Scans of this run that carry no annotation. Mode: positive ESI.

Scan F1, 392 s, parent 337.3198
strong (>30%): 133.1170 194.1281 223.1264 242.1201 246.1497 263.2011 291.1960 318.2107 334.7277 335.2157

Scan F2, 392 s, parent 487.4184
strong (>30%): 407.3355 408.3420 485.2910
medium (5-30%): 133.0865 239.1469 301.2709 334.2237 334.7292 407.4051 485.7921

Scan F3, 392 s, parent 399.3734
strong (>30%): 157.0119 204.1015 219.0968 238.2188 252.1365 297.1136 297.1684 397.2367 397.7467 399.3786

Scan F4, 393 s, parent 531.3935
strong (>30%): 257.2402 451.3576 452.3625
medium (5-30%): 142.9386 177.1130 188.1032 372.2176 396.3385 527.9717 528.3129

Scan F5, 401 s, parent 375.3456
strong (>30%): 118.9715 250.7353 265.2583 290.1944 312.2114 331.6653 333.2364 342.3396 356.1961 373.3783

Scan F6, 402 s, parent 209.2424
strong (>30%): 109.0986 118.1350 119.0843 135.1172 161.9573 169.2062 170.0900 177.0504 180.1059 186.1079

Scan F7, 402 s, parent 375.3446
strong (>30%): 140.0326 167.0234 181.0499 224.0908 265.2062 355.0887 373.1472 373.2356 373.2741 373.7741

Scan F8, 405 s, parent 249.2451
strong (>30%): 82.0460 87.1038 211.0596 221.1486 229.1297 230.1278 231.0555 245.1017
medium (5-30%): 123.0761 130.1308

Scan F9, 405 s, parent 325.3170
strong (>30%): 107.0507 124.0516 147.1201 173.1429 195.0830 265.1449 279.2017 282.1087 323.2248 323.2583

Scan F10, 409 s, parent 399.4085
strong (>30%): 145.0982 175.0095 232.1243 278.3375 291.2188 324.2556 337.3135 351.7553 369.7262 397.2750

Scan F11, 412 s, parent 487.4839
strong (>30%): 111.0404 189.1201 294.2016 295.2026 299.2027 321.2281 348.2339 351.2559 383.1626 457.2437

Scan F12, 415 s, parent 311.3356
strong (>30%): 124.1247 143.0346 146.0745 167.1006 237.2206 265.2712 267.0861 268.7049 279.2881 309.1965

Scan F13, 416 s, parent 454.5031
strong (>30%): 115.0368 133.0872 135.1266 144.1005 263.1365 282.1790 412.1787 413.2788 445.9274 446.5369

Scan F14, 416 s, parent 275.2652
strong (>30%): 211.9830 235.0963 235.8077 237.8228 273.0952 273.2025

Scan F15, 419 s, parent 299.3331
strong (>30%): 78.1091 109.1029 121.1015 217.1891 225.2160 227.0319 243.2336 246.2230 263.2350 297.2271

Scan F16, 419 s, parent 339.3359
strong (>30%): 95.0826 111.0780 132.9631 163.1423 224.1357 233.7372 294.2390 295.2229 322.2737 323.2497

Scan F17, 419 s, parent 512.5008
strong (>30%): 223.0466 287.1715 293.1822 307.1335 311.1816 348.2403 348.7313 363.2539 413.2943 419.2831

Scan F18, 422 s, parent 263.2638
strong (>30%): 123.1183 161.1433 162.0971 261.1331
medium (5-30%): 114.0254 125.9988 126.8983 152.1284 197.1204 223.0917

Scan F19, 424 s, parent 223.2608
strong (>30%): 97.1193 123.1137 131.0018 134.9995 182.9563 193.1175 200.9693 205.1952 209.0812 211.1321

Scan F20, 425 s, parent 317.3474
strong (>30%): 225.2195 299.2559 300.2551 315.2275
medium (5-30%): 111.1182 123.1223 187.0947 279.1648 306.6941 315.1858

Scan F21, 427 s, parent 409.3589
strong (>30%): 123.1133 209.0748 218.1781 240.2990 270.1710 283.2624 286.7496 335.1674 343.1788 378.3266

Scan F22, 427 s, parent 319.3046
strong (>30%): 297.1730 317.2052
medium (5-30%): 89.9173 137.1300 149.0971 229.0991 264.2086 265.2058 306.7599 317.1209

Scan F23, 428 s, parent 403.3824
strong (>30%): 149.0923 151.0694 282.7201 285.1814 289.1505 312.2947 325.2687 361.1664 396.9443 401.7721

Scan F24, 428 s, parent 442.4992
strong (>30%): 157.0813 161.1301 183.1308 205.0060 255.1816 275.1525 313.2700 321.7125 325.1984 425.2813

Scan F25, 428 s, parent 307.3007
strong (>30%): 107.0834 137.1276 152.1131 163.1140 175.1488 176.1484 229.2105 251.8294 268.2022 305.2466

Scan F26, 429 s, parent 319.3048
strong (>30%): 135.1150 223.0941 241.2072 249.0365 279.2614 285.1517 307.1649 315.0871 317.0825 317.2089

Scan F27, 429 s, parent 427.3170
strong (>30%): 142.9359 157.1814 271.2356 292.2148 294.1229 328.1447 355.3177 365.2706 370.1053 417.2237

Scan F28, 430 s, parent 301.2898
strong (>30%): 109.0986 143.1059 156.9892 157.9381 161.1277 190.1255 215.2138 218.1960 229.0390 237.2202

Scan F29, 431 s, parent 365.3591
strong (>30%): 77.9719 93.0694 140.9926 231.1399 248.2518 254.9276 270.8357 285.1338 325.2812 363.2499

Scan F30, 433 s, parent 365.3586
strong (>30%): 146.8800 184.9860 251.0403 252.1617 281.6945 285.1360 303.1583 328.1665 343.2313 363.2528

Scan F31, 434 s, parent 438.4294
strong (>30%): 145.0432 236.0339 305.2382 305.7229 306.2137 327.1759 365.8264 368.2435 396.1290 421.3494

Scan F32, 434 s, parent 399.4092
strong (>30%): 115.0875 119.0824 123.0829 193.0540 226.1906 237.2373 259.1717 281.6919 362.3904 381.2490

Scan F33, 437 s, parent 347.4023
strong (>30%): 135.0085 139.1157 151.1013 159.1158 266.3157 307.2345 308.2015 327.2403 338.8173 345.2325

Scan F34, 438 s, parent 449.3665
strong (>30%): 369.2971 370.2986
medium (5-30%): 188.1005 195.1134 284.1611 319.2156 320.1336 369.0148 431.2698 447.2948

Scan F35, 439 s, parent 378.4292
strong (>30%): 166.1629 217.0767 268.2351 333.3123 356.2540 357.2394 357.7335 358.7580 359.2406 376.9278

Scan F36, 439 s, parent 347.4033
strong (>30%): 112.0322 123.1179 151.0923 163.1523 170.1964 231.1361 240.2376 313.2830 314.2749 345.2402

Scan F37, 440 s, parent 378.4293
strong (>30%): 212.1912 251.2078 278.2477 289.2522 290.8315 293.1865 293.2461 329.2122 356.2519 376.6726

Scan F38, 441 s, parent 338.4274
strong (>30%): 125.0953 207.1372 277.2163 296.2903 303.2950 311.8559 320.2687 321.3148 322.3161 336.3746

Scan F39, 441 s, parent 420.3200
strong (>30%): 152.9931 269.2953 293.1786 294.1912 311.1937 330.2023 354.2660 358.0533 383.0411 385.2760

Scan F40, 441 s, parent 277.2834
strong (>30%): 121.1016 135.0063 165.1565 214.9748 231.0767 257.2112 258.1695 275.1125 275.1366 275.1828

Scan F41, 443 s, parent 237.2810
strong (>30%): 109.1051 110.0592 123.1116 135.1207 137.1357 150.1346 150.8058 151.1506 182.0987 219.2117

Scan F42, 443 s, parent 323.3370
strong (>30%): 321.2417
medium (5-30%): 90.1197 147.1166 170.1865 175.1047 247.0468 268.2944 303.1781 308.1463 321.1249

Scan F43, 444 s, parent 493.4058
strong (>30%): 413.3232 414.3210
medium (5-30%): 186.1436 195.0638 296.1884 324.2205 335.3799 413.3879 473.4575 491.3404

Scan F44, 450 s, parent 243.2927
strong (>30%): 95.0865 109.0946 183.1257 183.9399 198.1271 199.1199 212.1306 224.2191 241.1084 241.1455

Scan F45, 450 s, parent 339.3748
strong (>30%): 153.1608 337.1123
medium (5-30%): 132.1658 153.1288 161.1279 200.1068 249.2565 265.2647 337.2639 337.3357

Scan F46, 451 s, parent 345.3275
strong (>30%): 109.1001 137.1489 139.1511 223.1715 262.0239 262.7202 298.2327 325.2852 327.2846 328.2928

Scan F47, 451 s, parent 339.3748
strong (>30%): 121.1016 142.1269 149.1363 151.0355 189.1775 227.0889 232.0821 279.1618 303.3050 319.2195

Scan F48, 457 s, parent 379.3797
strong (>30%): 107.0834 203.0390 279.1112 299.1571 319.1970 321.1950 334.1517 336.7321 337.1705 352.1842

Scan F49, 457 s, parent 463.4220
strong (>30%): 99.0028 138.0800 171.1383 211.0736 351.7026 354.7845 392.3111 415.2132 453.2766 461.3493

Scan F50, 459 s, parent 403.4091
strong (>30%): 171.1367
medium (5-30%): 122.0995 140.0864 158.0177 172.1424 303.0587 347.2602 347.3418 358.3236 380.1286

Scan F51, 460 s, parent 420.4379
strong (>30%): 106.9988 171.1367 320.1967 325.2301 339.2827 364.1786
medium (5-30%): 239.0909 307.1325 336.2571 359.3226

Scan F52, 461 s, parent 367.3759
strong (>30%): 105.0707 153.0471 160.1262 200.0305 225.2180 252.8884 281.3065 325.2521 365.1288 365.8482

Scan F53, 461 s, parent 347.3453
strong (>30%): 105.9354 106.0644 113.1342 141.1652 201.1295 307.1893 318.2985 327.2794 334.2754 345.2439

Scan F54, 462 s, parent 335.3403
strong (>30%): 149.1312 182.9989 188.1631 291.1982 292.8850 304.7315 319.1920 319.2190 333.1396 333.2032

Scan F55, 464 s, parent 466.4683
strong (>30%): 97.9739 117.1011 146.0921 159.1131 181.1568 330.1913 385.1860 448.0973 448.4259 451.3413

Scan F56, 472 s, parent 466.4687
strong (>30%): 186.0999 207.1002 246.1838 291.1476 293.7271 335.3174 411.3546 427.2171 445.3640 464.3003

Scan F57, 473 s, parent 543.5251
strong (>30%): 112.0954 149.1071 164.1070 355.2501 509.3639 540.2651 540.3788 540.8585 541.3514 541.3871

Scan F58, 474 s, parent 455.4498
strong (>30%): 172.0945 201.1957 210.1211 229.2165 233.1535 247.1153 259.1617 305.2742 413.1569 421.4007

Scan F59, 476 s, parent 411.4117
strong (>30%): 135.0040 179.9698 186.1217 187.0404 195.0996 218.7904 237.2154 305.2497 385.1320 390.3240

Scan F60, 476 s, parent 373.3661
strong (>30%): 116.0593 118.0875 146.0875 279.2681 285.0106 285.2492 297.0756 355.2794 370.6683 371.4312

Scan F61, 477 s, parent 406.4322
strong (>30%): 107.9645 135.0061 136.0555 145.1076 151.0914 195.1208 301.8031 360.3218 389.8360 404.3212

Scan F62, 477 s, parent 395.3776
strong (>30%): 132.1025 137.0601 142.0721 146.0200 233.1470 313.1557 335.1785 393.2113 393.2974 395.3760

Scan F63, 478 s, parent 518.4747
strong (>30%): 497.8862 515.3423 515.3907 516.3521 516.3885
medium (5-30%): 206.1103 265.1606 339.1872 448.4599 514.9749

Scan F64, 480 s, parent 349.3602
strong (>30%): 253.0438 261.3026 347.2519
medium (5-30%): 202.1414 233.1229 305.2495 306.2470 306.2865 314.7020 347.1633

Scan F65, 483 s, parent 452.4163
strong (>30%): 178.1243 265.2545 297.2295 301.7097 311.1673 325.1375 380.3234 381.3020 383.2825 401.2299

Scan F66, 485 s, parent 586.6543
strong (>30%): 113.0879 280.2634 313.2548 315.2214 532.4771 550.4838 551.4847 568.4906 583.3884 583.8898

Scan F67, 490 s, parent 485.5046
strong (>30%): 160.9027 169.1179 292.2788 323.2633 331.3022 338.2200 342.9023 373.0237 482.3705 483.3673

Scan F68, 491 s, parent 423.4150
strong (>30%): 122.0956 147.1164 208.8940 323.2564 350.7673 353.2447 370.3811 385.2285 386.2538 421.2536

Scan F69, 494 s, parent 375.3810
strong (>30%): 121.1017 152.9296 246.0874 324.7869 331.2517 356.2379 373.2669
medium (5-30%): 247.1625 323.2037 373.1096

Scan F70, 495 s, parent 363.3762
strong (>30%): 99.1339 133.0758 158.9605 303.3339 305.2605 323.2479 335.2195 361.1471 361.2016 361.3037

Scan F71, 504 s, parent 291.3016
strong (>30%): 101.9754 140.1059 142.1270 160.1322 249.1373 289.1225 289.1514 289.1819

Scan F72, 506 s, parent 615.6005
strong (>30%): 78.9662 184.1128 254.1343 287.1178 315.0061 330.2355 365.2177 572.9673 613.3855 613.6984

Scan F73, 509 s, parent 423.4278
strong (>30%): 127.9830 152.9883 158.9852 217.0863 222.0697 233.1107 313.2668 341.1985 421.2246 421.3022

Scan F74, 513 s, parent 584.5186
strong (>30%): 189.0462 292.2490 294.7070 345.2509 381.2990 546.1606 554.3564 581.8755 582.8604 582.9543

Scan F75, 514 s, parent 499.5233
strong (>30%): 166.0863 173.0750 209.0352 226.9517 254.2867 313.3132 372.2643 387.2794 420.3803 497.3729

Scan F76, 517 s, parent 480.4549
strong (>30%): 267.2199 271.1673 286.2051 292.7327 333.1825 351.2041 361.1905 438.8585 445.2643 475.8770

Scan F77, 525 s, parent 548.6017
strong (>30%): 276.9160 331.1770 377.9729 389.2877 411.0894 411.4687 419.2353 509.3293 546.3732 546.4454

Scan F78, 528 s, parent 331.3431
strong (>30%): 144.9815 152.8562 254.2495 289.1495 329.0552 329.0861

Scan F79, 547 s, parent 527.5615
strong (>30%): 161.1127 227.1999 294.9290 303.8122 315.7199 347.9888 381.3028 486.6680 525.2838 525.3204

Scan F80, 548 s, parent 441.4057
strong (>30%): 304.9300 314.9986 354.0099 373.0131 423.4621 427.3979 429.4125 439.0954 439.3037 439.3457

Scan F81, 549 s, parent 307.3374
strong (>30%): 305.1580 305.2946
medium (5-30%): 118.8520 118.9062 261.8593 281.0832 304.0060 304.2073 304.3010 305.2321

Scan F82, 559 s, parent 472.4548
strong (>30%): 135.0509 266.0544 271.0677 285.1279 301.1980 339.0847 395.3339 401.4438 450.3149 470.5576

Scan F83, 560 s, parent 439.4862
strong (>30%): 288.0728 397.0928 437.3822
medium (5-30%): 216.2693 217.1805 247.8787 302.2039 305.0235 351.2600 362.1612

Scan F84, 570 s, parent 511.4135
strong (>30%): 142.9379
medium (5-30%): 135.0049 140.0959 144.9317 254.2476 279.1709 381.3249 425.1743 494.5121 509.2601

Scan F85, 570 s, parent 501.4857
strong (>30%): 139.0333 206.8449 249.1960 333.1046 362.9293 464.8221 488.4020 498.3607 499.2311 499.3556

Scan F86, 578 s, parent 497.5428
strong (>30%): 184.8934 226.9516 249.1804 250.2496 375.1289 408.0065 437.0533 479.3366 494.5676 495.5667

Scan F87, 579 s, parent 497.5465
strong (>30%): 133.0018 226.9477 461.3021
medium (5-30%): 252.0155 296.8587 362.9280 429.3206 495.2733 495.4020 495.5808

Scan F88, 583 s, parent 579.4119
strong (>30%): 164.9190
medium (5-30%): 142.9364 155.8687 166.9225 210.9247 243.0642 411.2601 576.4209 577.3265 577.7760

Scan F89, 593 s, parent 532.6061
strong (>30%): 530.3805 530.8812
medium (5-30%): 270.2383 284.3385 315.0088 397.0394 469.8557 529.3702 529.4393 530.2972

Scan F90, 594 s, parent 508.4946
strong (>30%): 142.9389 183.1011 227.8507 252.2755 264.2652 441.0063 492.4944 493.4924 506.2015 506.3781

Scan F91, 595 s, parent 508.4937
strong (>30%): 134.9981 142.9389 202.9912 227.1278 309.9930 371.1588 488.6584 492.4764 504.9899 506.3002

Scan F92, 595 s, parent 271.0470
strong (>30%): 134.9998
medium (5-30%): 135.1242 135.9861 147.0874 158.0158 164.8650 205.1289 257.0196

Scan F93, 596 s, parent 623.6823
strong (>30%): 116.9530 135.0066 164.9216 270.9675 393.3343 491.9291 619.9712 620.4501 621.2056 621.5082

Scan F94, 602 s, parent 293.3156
strong (>30%): 160.1316
medium (5-30%): 142.1232 157.9604 159.1532 159.9676 161.1362 167.1440 176.0982 236.9758 262.8776

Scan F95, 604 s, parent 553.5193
strong (>30%): 191.0373 209.0517 294.9350 314.0769 418.9357 420.8768 422.0288 550.3804 550.6212 551.3484

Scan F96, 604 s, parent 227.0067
strong (>30%): 128.0618 143.9570 158.9633 162.2031 164.0152 183.0771 185.1022 197.1003 211.1173 213.0997

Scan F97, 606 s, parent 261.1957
strong (>30%): 202.1614 207.1261 223.9361 225.8401

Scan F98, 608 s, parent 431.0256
strong (>30%): 158.9627 226.9508
medium (5-30%): 112.0045 252.9640 295.0373 397.1975 428.4342 429.1800 429.3188 429.3762

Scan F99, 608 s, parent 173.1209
strong (>30%): 128.9503
medium (5-30%): 100.5232

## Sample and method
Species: Homo sapiens
Instrument: maXis
Sample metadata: extract: ethanol-water (1:1); clinical group: healthy; material: skin swab; method: electrospray ionization (positive), C18 reverse phase, maXis Impact
Title: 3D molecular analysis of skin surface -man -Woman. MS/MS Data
